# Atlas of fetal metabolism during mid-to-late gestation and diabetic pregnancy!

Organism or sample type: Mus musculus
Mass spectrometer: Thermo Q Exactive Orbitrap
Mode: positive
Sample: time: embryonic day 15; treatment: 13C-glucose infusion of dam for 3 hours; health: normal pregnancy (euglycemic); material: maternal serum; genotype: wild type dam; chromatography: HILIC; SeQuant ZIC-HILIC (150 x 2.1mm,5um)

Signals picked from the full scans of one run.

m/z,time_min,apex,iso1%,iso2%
143.0700,19.62,3.7e3,-,-
212.1363,19.68,9.6e3,-,-
220.8957,19.68,8.8e3,-,-
212.0739,19.68,7.2e3,-,-
171.1722,19.68,5.7e3,-,-
212.1274,19.74,3.7e4,-,-
235.1167,19.74,5.3e3,-,-
264.1583,19.74,4.3e3,-,-
356.8545,19.80,2.0e4,-,-
180.9035,19.80,1.9e4,-,-
218.0418,19.80,1.2e4,-,-
365.2055,19.80,5.0e3,-,-
189.1480,19.80,4.3e3,-,-
344.8826,19.86,8.2e3,-,-
282.8951,19.86,5.0e3,-,-
185.9230,19.86,4.0e3,-,-
322.8755,19.92,8.2e3,-,-
208.9380,19.92,7.2e3,-,-
540.8290,19.92,5.3e3,-,-
212.0595,19.98,3.7e4,-,-
126.0544,19.98,7.1e3,-,-
202.8854,19.98,6.2e3,-,-
89.1077,19.98,5.1e3,-,-
212.1114,20.04,6.5e3,-,-
139.0751,20.04,5.3e3,-,-
89.0713,20.04,4.9e3,-,-
206.1019,20.04,4.0e3,-,-
233.9669,20.04,3.9e3,-,-
212.0905,20.10,5.5e4,-,-
212.1302,20.10,3.5e4,-,-
206.9429,20.10,3.3e4,-,-
380.8989,20.10,2.1e4,-,-
362.8964,20.10,1.6e4,-,-
284.9194,20.10,9.5e3,-,-
626.8368,20.10,5.8e3,-,-
464.8810,20.10,5.8e3,-,-
171.0883,20.10,5.1e3,-,-
380.8733,20.10,5.0e3,-,-
282.8698,20.10,4.7e3,-,-
177.0855,20.10,4.7e3,-,-
